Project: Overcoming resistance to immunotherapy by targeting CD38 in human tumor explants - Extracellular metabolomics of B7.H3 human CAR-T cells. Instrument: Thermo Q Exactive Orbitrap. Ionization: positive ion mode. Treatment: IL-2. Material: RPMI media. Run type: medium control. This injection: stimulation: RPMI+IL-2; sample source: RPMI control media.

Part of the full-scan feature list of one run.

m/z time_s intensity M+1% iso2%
170.089 225 2.8e6 - -
346.145 225 1.9e6 - -
283.104 225 8.9e5 - -
111.055 225 8.5e5 - -
170.057 225 7.1e5 - -
170.094 225 5.8e5 - -
170.107 225 5.1e5 - -
170.067 225 4.7e5 - -
122.060 225 2.3e5 - -
172.085 226 2.2e6 14 -
215.103 226 1.9e6 10 -
307.097 226 1.2e6 - -
118.123 226 9.9e5 - -
170.021 226 9.5e5 - -
150.055 226 9.2e5 - -
99.055 226 4.2e5 - -
248.058 226 2.6e5 - -
85.076 227 1.1e6 - -
209.102 227 9.4e5 - -
170.142 227 6.2e5 - -
103.087 227 5.8e5 - -
170.065 227 5.6e5 - -
75.055 227 5.4e5 - -
152.066 227 4.1e5 - -
170.100 227 3.9e5 - -
113.023 227 3.8e5 - -
291.640 227 2.7e5 - -
131.034 228 2.8e6 6 -
168.066 228 1.5e6 - -
162.055 228 7.8e5 - -
286.071 228 5.2e5 - -
170.098 228 5.2e5 - -
235.008 228 4.3e5 - -
115.039 228 3.1e5 - -
269.046 228 3.1e5 - -
164.056 228 2.6e5 - -
143.082 230 1.8e6 - -
124.039 232 2.0e6 8 -
234.134 232 1.3e6 - -
144.102 232 7.8e5 - -
230.139 232 3.8e5 - -
247.144 232 3.0e5 - -
382.158 232 2.6e5 - -
181.109 233 3.8e5 - -
243.098 233 2.4e5 - -
104.071 235 2.3e6 - -
116.071 235 1.2e6 - -
338.105 235 9.9e5 - -
196.064 235 9.5e5 - -
220.082 235 5.9e5 - -
96.044 235 3.6e5 - -
214.108 235 3.3e5 - -
187.080 235 2.5e5 - -
343.064 237 2.0e6 - -
335.127 237 7.7e5 - -
213.087 237 5.2e5 - -
335.133 237 3.5e5 - -
272.076 237 3.2e5 - -
222.080 237 3.0e5 - -
101.035 237 2.4e5 - -
197.129 238 1.8e6 13 -
357.088 238 9.4e5 18 -
122.071 238 9.1e5 - -
176.071 238 9.1e5 - -
156.066 238 8.9e5 - -
158.081 238 8.6e5 - -
175.083 238 8.3e5 - -
197.065 238 6.6e5 - -
111.092 238 5.3e5 - -
126.103 238 4.8e5 - -
291.116 238 3.7e5 - -
343.113 238 3.0e5 - -
103.050 238 2.8e5 - -
224.038 238 2.5e5 - -
144.928 238 2.5e5 - -
137.046 239 2.6e6 - -
335.085 239 8.8e5 - -
202.071 239 3.3e5 - -
335.123 241 6.9e5 18 -
410.138 241 5.4e5 - -
344.067 241 3.2e5 - -
137.082 242 1.0e6 - -
279.059 242 7.1e5 - -
152.082 242 4.6e5 - -
179.093 242 4.2e5 - -
163.098 242 3.9e5 - -
175.098 242 3.2e5 - -
193.109 242 3.2e5 - -
206.081 242 2.8e5 - -
251.114 242 2.8e5 - -
191.111 242 2.6e5 - -
205.109 242 2.5e5 - -
140.107 244 5.2e5 - -
269.099 244 4.0e5 - -
190.071 244 3.4e5 - -
165.077 244 2.3e5 - -
257.113 245 2.7e6 12 -
74.060 245 7.9e5 - -
274.090 245 4.8e5 - -
246.134 245 2.3e5 - -
98.071 246 1.0e6 - -
125.082 246 8.2e5 - -
335.089 246 7.8e5 - -
154.098 246 4.2e5 - -
319.114 246 2.8e5 - -
206.103 246 2.5e5 - -
218.103 246 2.4e5 - -
164.082 246 2.3e5 - -
381.155 247 1.2e6 - -
194.081 247 8.0e5 - -
264.144 247 3.7e5 - -
224.092 247 3.1e5 - -
190.050 247 2.4e5 - -
232.082 248 1.9e6 9 -
355.051 248 3.7e5 - -
157.097 249 1.2e6 - -
162.076 249 4.7e5 - -
153.058 249 2.8e5 - -
158.191 249 2.7e5 - -
182.081 249 2.5e5 - -
190.108 251 2.2e6 - -
126.066 251 2.1e6 - -
137.082 251 7.3e5 - -
200.201 251 2.8e5 - -
254.113 251 2.5e5 - -
278.104 251 2.3e5 - -
148.087 251 2.3e5 - -
143.082 252 2.0e6 - -
260.076 252 3.7e5 - -
356.081 252 2.4e5 - -
176.092 252 2.4e5 - -
258.109 253 1.7e6 11 -
228.087 253 1.1e6 - -
227.103 253 9.1e5 - -
147.088 253 6.4e5 - -
482.215 253 5.9e5 - -
271.113 253 5.6e5 - -
160.097 253 5.5e5 - -
140.071 253 4.2e5 - -
161.056 253 2.9e5 - -
75.055 253 2.9e5 - -
224.013 254 1.0e6 - -
114.055 255 6.6e5 - -
203.053 255 3.2e5 - -
288.123 258 2.9e5 - -
217.104 259 7.5e5 - -
203.082 259 2.5e5 - -
180.102 259 2.3e5 - -
481.212 260 1.9e6 - -
222.087 260 1.3e6 15 -
149.024 260 1.1e6 - -
490.176 260 8.9e5 29 -
144.085 260 7.3e5 - -
302.071 260 6.9e5 - -
100.076 260 6.3e5 - -
154.050 260 5.6e5 - -
271.093 260 5.2e5 - -
329.093 260 4.2e5 - -
456.181 260 3.3e5 - -
465.133 260 2.8e5 - -
337.140 260 2.7e5 - -
173.045 260 2.7e5 - -
383.218 260 2.6e5 - -
431.094 260 2.4e5 - -
708.227 260 2.3e5 - -
205.064 260 2.3e5 - -
125.071 261 1.7e6 11 15
393.069 261 5.0e5 - -
84.044 261 3.6e5 - -
312.125 261 3.6e5 - -
243.050 261 3.6e5 - -
367.139 261 3.4e5 - -
523.222 261 2.8e5 - -
220.043 261 2.7e5 - -
178.098 261 2.5e5 - -
104.071 262 1.6e6 - -
311.132 262 1.4e6 - -
440.149 262 1.2e6 - -
130.050 262 9.4e5 - -
253.131 262 4.4e5 - -
353.291 262 4.0e5 - -
332.113 262 4.0e5 - -
370.154 262 3.9e5 - -
347.104 262 2.9e5 - -
220.128 262 2.9e5 - -
729.208 262 2.9e5 - -
484.212 262 2.9e5 - -
114.037 263 2.0e6 - -
134.027 263 1.9e6 - -
136.062 263 1.6e6 - -
411.124 263 1.2e6 - -
261.108 263 7.5e5 - -
204.087 263 7.0e5 - -
323.095 263 4.1e5 - -
177.102 263 4.1e5 - -
159.092 263 3.8e5 - -
353.297 263 3.2e5 - -
408.167 263 2.6e5 - -
398.084 263 2.4e5 - -
202.108 264 2.1e6 - -
353.134 264 1.4e6 - -
324.092 264 1.3e6 - -
210.134 264 8.3e5 - -
113.043 264 6.1e5 - -
187.072 264 5.3e5 - -
279.159 264 5.1e5 - -
162.039 264 4.3e5 - -
661.236 264 4.3e5 - -
212.103 264 4.2e5 - -
275.139 264 4.2e5 - -
258.074 264 2.6e5 - -
130.065 264 2.6e5 - -
309.108 264 2.4e5 - -
329.143 266 2.9e6 13 -
727.208 266 2.5e6 37 -
597.205 266 2.5e6 29 10
312.105 266 9.1e5 - -
246.114 266 8.8e5 - -
412.116 266 4.7e5 - -
352.942 266 3.8e5 - -
244.118 266 3.7e5 - -
189.069 266 3.6e5 - -
441.152 266 3.3e5 - -
157.061 266 3.1e5 - -
221.116 266 2.7e5 - -
84.064 266 2.3e5 - -
353.099 267 1.5e6 - -
467.196 267 1.4e6 23 -
184.097 267 1.0e6 - -
267.077 267 7.0e5 - -
220.109 267 3.2e5 - -
245.113 267 3.2e5 - -
223.108 267 2.8e5 - -
305.124 267 2.8e5 - -
311.123 268 1.5e6 - -
146.118 268 1.4e6 - -
397.081 268 1.2e6 - -
198.077 268 7.4e5 - -
166.050 268 7.1e5 - -
359.175 268 4.6e5 - -
267.109 268 4.0e5 - -
148.039 268 3.7e5 - -
619.186 268 3.5e5 - -
394.097 268 3.3e5 - -
352.936 268 3.1e5 - -
419.063 268 3.1e5 - -
264.124 268 3.0e5 - -
204.123 268 2.6e5 - -
257.128 269 6.8e5 - -
377.105 269 4.8e5 - -
550.198 270 1.1e6 29 -
198.078 270 9.2e5 - -
468.183 270 7.3e5 - -
74.097 270 3.9e5 - -
96.044 270 2.4e5 - -
422.186 271 2.9e6 - -
403.183 271 1.7e6 18 -
252.090 271 3.0e5 - -
413.054 271 2.6e5 - -
437.151 271 2.4e5 - -
120.081 273 2.3e6 - -
114.098 273 1.9e6 - -
114.060 273 1.6e6 - -
199.085 273 1.2e6 - -
468.170 273 9.1e5 - -
420.170 273 3.3e5 - -
96.056 273 3.1e5 - -
184.061 273 3.0e5 - -
355.172 273 2.3e5 - -
166.073 274 2.1e6 - -
114.057 274 1.1e6 - -
214.071 274 5.8e5 - -
312.150 274 5.6e5 - -
155.093 274 5.0e5 - -
220.069 274 3.0e5 - -
114.035 275 2.1e6 - -
488.158 276 3.9e5 - -
352.198 276 3.8e5 - -
100.112 276 3.2e5 - -
86.071 277 2.2e6 - -
350.121 277 5.7e5 - -
441.198 277 4.0e5 - -
129.066 278 4.8e5 - -
198.161 278 2.7e5 - -
114.099 279 2.7e6 - -
114.080 279 1.1e6 - -
128.034 279 4.2e5 - -
158.030 279 2.9e5 - -
339.141 281 1.8e6 14 -
228.122 281 1.7e6 - -
99.043 281 3.2e5 - -
333.177 282 1.3e6 - -
215.139 282 9.4e5 - -
118.082 282 4.5e5 - -
289.055 283 2.4e6 - -
241.155 283 2.1e6 - -
114.100 283 1.5e6 - -
114.074 283 1.3e6 - -
469.195 283 9.0e5 - -
423.189 283 6.5e5 - -
152.022 283 4.3e5 - -
402.114 283 4.2e5 - -
353.081 283 3.7e5 - -
139.069 283 3.6e5 - -
407.214 283 3.0e5 - -
325.154 284 9.9e5 - -
231.149 284 5.9e5 - -
172.097 284 3.1e5 - -
90.055 284 3.1e5 - -
400.245 284 2.7e5 - -
124.087 285 1.1e6 - -
278.087 286 1.8e6 - -
170.093 286 7.7e5 - -
221.092 286 5.5e5 - -
322.176 286 5.0e5 - -
198.014 286 2.5e5 - -
114.037 287 2.0e6 - -
226.082 287 1.9e6 - -
353.135 287 1.7e6 - -
597.205 287 1.5e6 - -
166.029 287 1.5e6 - -
237.087 287 7.8e5 - -
166.141 287 7.1e5 - -
201.087 287 7.0e5 - -
120.115 287 5.5e5 - -
189.070 287 4.4e5 - -
250.092 289 2.7e6 - -
311.122 289 1.8e6 - -
120.046 289 1.3e6 - -
706.228 289 1.0e6 - -
481.175 289 7.0e5 - -
73.076 289 6.7e5 - -
98.071 289 6.7e5 - -
489.170 289 5.0e5 - -
152.082 289 3.5e5 - -
91.736 289 2.5e5 - -
353.139 290 2.4e6 - -
166.096 290 2.2e6 - -
77.039 290 1.5e6 - -
148.076 290 1.3e6 - -
729.205 290 7.8e5 - -
290.087 290 7.3e5 - -
217.064 290 7.3e5 - -
298.114 290 7.1e5 - -
393.069 290 6.1e5 - -
166.071 290 5.8e5 - -
79.054 290 5.7e5 - -
162.039 290 5.5e5 - -
88.278 290 4.3e5 - -
186.160 290 3.5e5 - -
166.092 291 2.7e6 - -
166.030 291 1.5e6 - -
166.098 291 1.1e6 - -
263.121 291 1.0e6 - -
184.097 291 8.3e5 - -
191.090 291 4.0e5 - -
232.081 291 2.9e5 - -
128.053 292 1.8e6 - -
174.058 292 1.6e6 - -
145.084 292 8.7e5 - -
177.103 292 6.9e5 - -
158.090 292 6.3e5 - -
377.105 292 4.8e5 - -
220.043 292 4.1e5 - -
560.207 292 3.7e5 - -
130.050 292 3.5e5 - -
172.106 292 2.8e5 - -
410.121 293 2.7e6 - -
705.226 293 2.5e6 - -
114.037 293 2.4e6 - -
121.078 293 2.3e6 - -
91.054 293 1.9e6 - -
550.198 293 1.9e6 25 -
728.210 293 1.1e6 - -
454.135 293 1.1e6 - -
121.065 293 1.1e6 - -
230.158 293 8.1e5 - -
140.080 293 8.1e5 - -
105.070 293 7.4e5 - -
332.112 293 6.0e5 - -
687.214 293 5.2e5 - -
615.229 293 3.7e5 - -
115.123 293 2.7e5 - -
207.113 294 2.2e6 - -
518.196 294 1.3e6 37 -
210.050 294 1.3e6 - -
404.218 294 1.2e6 - -
119.073 294 1.1e6 - -
247.091 294 8.5e5 - -
420.202 294 7.0e5 - -
181.080 294 4.9e5 - -
598.208 294 4.2e5 - -
489.328 294 3.8e5 - -
312.126 294 3.5e5 - -
166.075 296 1.7e6 - -
166.099 296 1.1e6 - -
150.063 296 9.2e5 - -
166.062 296 8.5e5 - -
120.090 296 8.0e5 - -
102.047 296 7.5e5 - -
